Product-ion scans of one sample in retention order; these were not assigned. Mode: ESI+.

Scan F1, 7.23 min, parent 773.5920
146.983 (0.03)
184.072 (0.19)
492.349 (0.02)
579.534 (0.07)
601.514 (0.11)
725.504 (0.16)
730.429 (0.02)
730.451 (0.03)
762.599 (1.00)
773.588 (0.14)

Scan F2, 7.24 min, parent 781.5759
433.283 (0.03)
492.344 (0.25)
492.389 (0.01)
579.514 (0.01)
579.529 (0.04)
646.439 (0.06)
646.459 (0.01)
654.273 (0.04)
722.551 (0.04)
722.581 (0.02)
741.460 (0.04)
781.572 (1.00)

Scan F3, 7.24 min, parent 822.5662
184.072 (0.11)
185.075 (0.02)
186.075 (0.01)
579.529 (0.01)
580.535 (0.03)
721.546 (0.03)
760.502 (0.01)
762.493 (0.04)
763.605 (0.15)
764.604 (1.00)
784.557 (0.01)
784.596 (0.01)
822.572 (0.04)

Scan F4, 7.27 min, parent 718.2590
184.073 (1.00)
579.533 (0.53)
580.514 (0.10)
586.218 (0.31)

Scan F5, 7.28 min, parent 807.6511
88.113 (0.02)
184.075 (0.01)
444.033 (0.01)
579.534 (1.00)
580.540 (0.06)
624.562 (0.01)
624.582 (0.02)
720.555 (0.68)
748.545 (0.03)
748.580 (0.02)
762.604 (0.05)
763.596 (0.07)
807.653 (0.65)

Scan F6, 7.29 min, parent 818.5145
327.291 (0.01)
432.219 (0.02)
445.203 (0.05)
488.246 (0.02)
506.259 (0.01)
715.459 (0.17)
758.498 (1.00)
776.512 (0.01)
818.521 (0.32)

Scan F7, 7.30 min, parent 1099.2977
184.076 (0.03)
579.536 (0.29)
579.574 (0.01)
720.557 (0.17)
720.600 (0.01)
762.565 (0.02)
762.604 (0.13)
763.587 (0.02)
763.612 (0.09)
784.590 (0.03)
785.587 (0.02)
851.452 (0.01)
1099.305 (1.00)

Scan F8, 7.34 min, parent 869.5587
146.981 (0.01)
579.532 (0.03)
601.516 (0.06)
725.508 (0.14)
784.582 (0.75)
809.450 (0.01)
825.568 (0.01)
869.557 (1.00)

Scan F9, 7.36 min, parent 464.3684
74.099 (1.00)
343.015 (0.08)
363.196 (0.10)
429.090 (0.04)
431.104 (0.29)
447.111 (0.15)
464.367 (0.39)

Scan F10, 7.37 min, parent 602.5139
88.078 (0.07)
88.113 (0.43)
602.518 (1.00)

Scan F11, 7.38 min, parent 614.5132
55.061 (0.01)
83.095 (0.03)
100.114 (0.35)
252.984 (0.05)
252.996 (0.01)
266.996 (0.02)
281.013 (0.09)
429.232 (0.11)
451.220 (0.06)
473.259 (0.01)
532.326 (0.10)
532.346 (0.05)
549.330 (0.03)
551.273 (0.01)
551.310 (0.03)
563.337 (0.06)
563.363 (0.02)
567.340 (0.02)
579.346 (0.04)
579.386 (0.08)
597.386 (0.06)
614.519 (1.00)

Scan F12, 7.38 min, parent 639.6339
88.114 (1.00)
264.267 (0.67)
309.052 (0.05)
534.526 (0.25)
534.543 (0.21)
548.547 (0.21)
552.538 (0.21)

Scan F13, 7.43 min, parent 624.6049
59.062 (0.43)
59.069 (0.09)
88.113 (0.56)
88.117 (0.47)
234.205 (0.21)
281.293 (0.18)
309.210 (0.38)
310.213 (0.09)
413.266 (0.16)
492.348 (0.33)
537.304 (0.28)
537.325 (0.19)
537.413 (0.25)
537.538 (1.00)
551.321 (0.06)
564.311 (0.06)
589.534 (0.26)
607.393 (0.93)
607.426 (0.13)
607.532 (0.07)

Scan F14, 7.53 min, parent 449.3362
59.063 (0.44)
263.158 (0.03)
449.339 (1.00)

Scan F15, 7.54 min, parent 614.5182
100.113 (0.25)
133.082 (0.02)
252.986 (0.02)
279.147 (0.03)
429.232 (0.05)
451.224 (0.02)
532.337 (0.03)
549.319 (0.03)
563.344 (0.05)
579.350 (0.04)
579.374 (0.23)
597.391 (0.13)
614.512 (1.00)

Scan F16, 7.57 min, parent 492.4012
60.083 (0.04)
74.100 (0.01)
84.082 (0.01)
88.117 (0.04)
100.116 (0.07)
101.107 (0.02)
101.117 (0.02)
102.128 (1.00)
251.049 (0.13)
307.108 (0.25)
325.215 (0.04)
363.173 (0.34)
419.233 (0.24)
475.177 (0.07)
475.297 (0.65)
492.402 (0.60)

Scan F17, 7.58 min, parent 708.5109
383.142 (0.01)
439.203 (0.05)
495.264 (0.15)
551.327 (0.23)
593.545 (0.01)
607.392 (0.33)
663.451 (0.57)
708.511 (1.00)

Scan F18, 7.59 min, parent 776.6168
184.072 (0.15)
198.089 (0.01)
445.205 (0.07)
446.201 (0.06)
579.518 (0.02)
591.356 (0.01)
609.255 (0.01)
609.269 (0.01)
699.386 (0.01)
715.477 (0.02)
716.462 (0.66)
776.617 (1.00)

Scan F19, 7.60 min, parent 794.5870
132.138 (0.57)
416.951 (0.03)
475.020 (0.03)
608.590 (0.06)
609.583 (0.08)
699.236 (0.04)
699.265 (0.43)
711.308 (0.14)
715.463 (0.02)
741.365 (0.12)
758.479 (0.06)
758.523 (0.17)
759.391 (0.10)
794.576 (1.00)

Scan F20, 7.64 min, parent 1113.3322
59.062 (0.05)
1009.441 (0.01)
1053.330 (0.04)
1113.341 (1.00)

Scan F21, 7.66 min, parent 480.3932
88.114 (0.52)
89.116 (0.22)
90.120 (0.04)
223.060 (0.03)
223.070 (0.01)
267.000 (0.01)
356.982 (0.02)
372.969 (0.17)
439.320 (0.08)
445.374 (0.06)
463.141 (0.10)
480.392 (1.00)

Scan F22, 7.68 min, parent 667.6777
59.067 (0.09)
88.114 (1.00)
102.132 (0.08)
264.277 (0.18)
413.260 (0.08)
562.562 (0.27)
632.517 (0.38)
632.544 (0.29)
650.573 (0.19)

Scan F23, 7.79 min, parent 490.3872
55.059 (0.03)
83.087 (0.04)
88.113 (0.02)
100.114 (0.51)
119.086 (0.01)
149.021 (0.02)
310.155 (0.01)
324.190 (0.01)
385.103 (0.01)
391.280 (0.04)
455.352 (0.01)
473.300 (0.01)
473.346 (0.01)
490.391 (1.00)

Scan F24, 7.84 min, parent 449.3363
59.063 (0.64)
366.173 (0.02)
449.339 (1.00)

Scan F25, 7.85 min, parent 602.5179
88.078 (0.03)
88.114 (0.45)
212.101 (0.01)
272.936 (0.01)
441.390 (0.01)
525.220 (0.01)
537.271 (0.02)
602.517 (1.00)

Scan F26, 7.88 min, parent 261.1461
54.989 (0.04)
98.977 (1.00)
99.979 (0.28)
140.002 (0.33)
140.960 (0.04)
141.006 (0.24)
141.040 (0.05)
156.971 (0.05)
158.996 (0.19)
159.033 (0.36)
159.910 (0.04)
159.999 (0.17)
160.035 (0.26)
200.025 (0.04)
200.059 (0.05)
200.967 (0.04)
201.020 (0.13)
201.062 (0.20)
201.093 (0.02)
219.055 (0.04)
220.053 (0.05)
220.097 (0.05)

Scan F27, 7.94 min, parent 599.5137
59.062 (0.21)
209.089 (0.02)
413.268 (0.08)
590.892 (0.01)
599.511 (1.00)

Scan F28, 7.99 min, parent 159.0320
54.990 (0.16)
56.967 (0.02)
57.936 (0.02)
71.951 (0.02)
98.977 (1.00)
159.034 (0.12)

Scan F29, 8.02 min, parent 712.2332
589.846 (0.08)
607.943 (0.06)
712.231 (1.00)

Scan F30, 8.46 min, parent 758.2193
147.066 (0.02)
207.033 (0.02)
221.085 (0.04)
267.001 (0.01)
281.052 (0.18)
295.105 (0.01)
326.966 (0.02)
341.018 (0.09)
355.071 (0.06)
400.985 (0.01)
415.037 (0.06)
429.089 (0.09)
503.108 (0.14)
741.196 (0.01)
758.223 (1.00)

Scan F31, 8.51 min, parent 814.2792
74.098 (0.21)
184.071 (0.01)
493.229 (0.02)
495.203 (0.02)
569.796 (0.03)
745.521 (0.18)
747.462 (0.05)
747.496 (0.06)
752.221 (0.01)
753.129 (0.04)
754.096 (0.01)
754.144 (0.02)
763.512 (0.12)
779.550 (0.07)
796.584 (0.01)
814.286 (1.00)

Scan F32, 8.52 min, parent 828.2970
88.080 (0.02)
88.113 (0.45)
201.028 (0.01)
351.136 (0.02)
645.452 (0.07)
768.084 (0.06)
768.119 (0.03)
768.499 (0.06)
828.296 (1.00)

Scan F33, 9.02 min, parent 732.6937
88.113 (0.14)
547.336 (0.03)
645.599 (0.01)
715.597 (0.03)
732.699 (1.00)

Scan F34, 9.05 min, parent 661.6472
346.336 (0.06)
360.354 (0.07)
562.415 (0.01)
626.428 (0.01)
626.612 (1.00)
644.576 (0.02)
644.615 (0.01)
661.650 (0.11)

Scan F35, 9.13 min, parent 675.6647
360.353 (0.33)
640.629 (1.00)
658.637 (0.03)
675.667 (0.13)

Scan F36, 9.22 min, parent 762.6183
184.075 (0.12)
343.258 (0.02)
422.327 (0.01)
680.620 (0.93)
702.603 (0.04)
762.610 (1.00)

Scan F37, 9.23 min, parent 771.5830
352.219 (0.13)
360.352 (0.05)
412.259 (0.01)
431.286 (0.13)
491.307 (0.02)
640.630 (0.10)
640.656 (0.03)
651.518 (0.01)
664.361 (0.01)
706.445 (0.02)
711.560 (0.26)
730.437 (0.02)
736.502 (0.01)
753.565 (0.09)
771.581 (1.00)

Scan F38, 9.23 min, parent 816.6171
337.243 (0.10)
395.203 (0.01)
397.285 (0.02)
696.586 (0.26)
715.449 (0.01)
754.526 (0.02)
754.558 (0.03)
756.393 (0.02)
756.539 (0.05)
756.607 (1.00)
757.599 (0.04)
765.511 (0.01)
778.596 (0.03)
780.574 (0.03)

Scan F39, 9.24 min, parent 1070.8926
411.956 (0.02)
413.267 (1.00)
414.274 (0.03)
680.468 (0.01)
680.620 (0.96)
1070.897 (0.87)

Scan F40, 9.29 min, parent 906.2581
147.065 (0.01)
207.031 (0.01)
221.084 (0.03)
267.000 (0.01)
281.052 (0.04)
295.104 (0.01)
341.018 (0.05)
355.070 (0.11)
369.126 (0.01)
400.988 (0.01)
415.037 (0.01)
429.089 (0.17)
503.106 (0.01)
577.129 (0.01)
651.144 (0.01)
889.233 (0.01)
906.256 (1.00)

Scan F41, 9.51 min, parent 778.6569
193.017 (0.03)
209.012 (0.02)
221.048 (0.19)
237.044 (0.03)
461.296 (0.07)
473.330 (0.29)
489.326 (0.03)
491.342 (0.02)
579.537 (0.01)
713.576 (0.03)
725.613 (0.11)
731.588 (0.03)
743.623 (1.00)
760.653 (0.03)
761.635 (0.10)
778.657 (0.84)

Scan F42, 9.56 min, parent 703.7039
360.351 (0.07)
388.384 (0.07)
668.660 (1.00)
686.676 (0.02)
703.699 (0.19)

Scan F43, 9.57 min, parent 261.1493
54.989 (0.05)
98.977 (1.00)
99.980 (0.30)
140.003 (0.29)
141.006 (0.22)
141.039 (0.10)
156.969 (0.07)
158.997 (0.19)
159.036 (0.37)
159.905 (0.05)
160.001 (0.16)
160.036 (0.10)
160.046 (0.08)
160.984 (0.08)
200.967 (0.14)
201.021 (0.11)
201.061 (0.30)
201.076 (0.08)
201.139 (0.04)
220.020 (0.04)
220.056 (0.13)
242.983 (0.09)

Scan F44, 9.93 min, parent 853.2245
547.763 (0.03)
548.775 (0.37)
549.780 (0.24)
550.784 (0.02)
611.869 (0.02)
612.886 (0.23)
613.892 (0.10)
614.888 (0.01)
817.671 (0.01)
853.232 (1.00)

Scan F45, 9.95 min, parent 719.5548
167.106 (0.02)
195.097 (0.08)
205.118 (0.02)
206.130 (0.01)
207.136 (0.02)
251.124 (0.07)
305.208 (0.03)
391.338 (0.02)
518.410 (0.01)
519.414 (0.02)
534.441 (0.05)
562.435 (0.02)
563.443 (0.62)
573.467 (0.09)
574.474 (0.34)
575.480 (0.04)
579.450 (0.01)
603.479 (0.05)
619.470 (0.57)
645.573 (0.02)
673.554 (0.19)
719.558 (1.00)

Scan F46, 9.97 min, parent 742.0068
576.840 (0.01)
577.851 (0.23)
659.929 (0.10)
739.635 (0.01)
742.007 (1.00)

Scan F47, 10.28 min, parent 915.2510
608.859 (0.01)
609.862 (0.12)
610.867 (0.22)
611.874 (0.03)
612.880 (0.01)
613.894 (0.07)
614.896 (0.12)
615.897 (0.01)
628.832 (0.01)
915.255 (1.00)

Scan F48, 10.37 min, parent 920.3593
612.886 (0.02)
613.893 (0.26)
614.895 (0.52)
615.898 (0.54)
616.903 (0.04)
917.415 (0.01)
920.351 (1.00)

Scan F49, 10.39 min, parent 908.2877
602.826 (0.01)
603.832 (0.09)
604.836 (0.14)
605.841 (0.13)
606.850 (0.13)
607.855 (0.11)
608.858 (0.12)
609.872 (0.07)
610.877 (0.06)
611.880 (0.03)
612.887 (0.02)
613.892 (0.01)
618.886 (0.01)
619.882 (0.01)
908.293 (1.00)

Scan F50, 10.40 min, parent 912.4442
606.846 (0.10)
607.855 (0.87)
608.862 (1.00)
609.868 (0.95)
610.874 (0.66)
611.880 (0.50)
612.887 (0.32)
613.891 (0.14)
614.902 (0.02)
909.396 (0.02)

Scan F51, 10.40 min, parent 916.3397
609.870 (0.01)
610.874 (0.08)
611.880 (0.64)
612.886 (0.58)
613.892 (0.28)
614.898 (0.03)
913.410 (0.01)
916.338 (1.00)

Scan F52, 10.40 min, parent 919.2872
612.887 (0.06)
613.893 (0.66)
614.896 (1.00)
615.900 (0.09)
916.421 (0.01)

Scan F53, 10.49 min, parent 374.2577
59.062 (0.08)
88.114 (1.00)
98.985 (0.12)
102.134 (0.02)
163.079 (0.08)
271.938 (0.41)
272.935 (0.10)
296.902 (0.14)
313.938 (0.25)
356.933 (0.46)
357.113 (0.10)
374.262 (0.46)

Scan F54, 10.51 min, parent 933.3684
611.875 (0.01)
612.888 (0.15)
613.895 (0.09)
614.891 (0.01)
627.910 (0.03)
628.914 (0.34)
629.920 (0.17)
630.924 (0.02)
930.401 (0.01)
933.376 (1.00)

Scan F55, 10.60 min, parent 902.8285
263.235 (0.01)
575.500 (0.01)
577.522 (0.02)
601.519 (0.17)
603.535 (0.53)
605.552 (0.17)
629.549 (0.03)
844.754 (0.01)
885.778 (0.01)
885.813 (0.01)
902.815 (1.00)

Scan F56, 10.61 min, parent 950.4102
612.886 (0.02)
613.892 (0.28)
614.895 (0.03)
644.942 (0.05)
645.949 (0.53)
646.953 (0.05)
950.408 (1.00)

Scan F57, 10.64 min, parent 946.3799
608.852 (0.01)
609.868 (0.07)
610.875 (0.05)
611.879 (0.06)
612.888 (0.04)
613.882 (0.01)
640.911 (0.01)
641.923 (0.17)
642.927 (0.14)
643.932 (0.13)
644.938 (0.06)
645.941 (0.01)
645.962 (0.01)
646.957 (0.01)
946.384 (1.00)

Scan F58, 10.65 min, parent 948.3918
610.887 (0.01)
611.879 (0.10)
612.888 (0.11)
613.888 (0.04)
642.922 (0.02)
642.957 (0.01)
643.939 (0.18)
644.939 (0.19)
645.944 (0.07)
945.348 (0.01)
948.396 (1.00)

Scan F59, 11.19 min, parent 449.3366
59.063 (0.45)
88.116 (0.02)
102.130 (0.02)
149.019 (0.01)
241.068 (0.01)
284.917 (0.01)
284.945 (0.02)
300.990 (0.02)
328.931 (0.02)
328.966 (0.02)
350.342 (0.02)
366.195 (0.02)
367.139 (0.03)
388.938 (0.06)
389.008 (0.04)
389.016 (0.03)
389.059 (0.01)
389.094 (0.02)
389.223 (0.01)
405.044 (0.01)
414.300 (0.01)
449.343 (1.00)

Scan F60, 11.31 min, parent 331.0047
80.978 (0.03)
88.114 (0.04)
90.979 (0.09)
91.056 (0.08)
92.056 (0.06)
98.985 (0.98)
104.994 (0.10)
149.024 (0.18)
150.027 (0.06)
174.993 (0.13)
176.989 (0.40)
205.084 (0.01)
206.091 (0.03)
248.964 (0.15)
252.998 (0.29)
254.991 (0.21)
262.980 (0.43)
271.937 (0.02)
271.947 (0.05)
286.994 (0.05)
314.147 (0.53)
331.002 (1.00)

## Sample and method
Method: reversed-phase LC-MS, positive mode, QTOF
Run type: standard
Material: lipid standards
Study: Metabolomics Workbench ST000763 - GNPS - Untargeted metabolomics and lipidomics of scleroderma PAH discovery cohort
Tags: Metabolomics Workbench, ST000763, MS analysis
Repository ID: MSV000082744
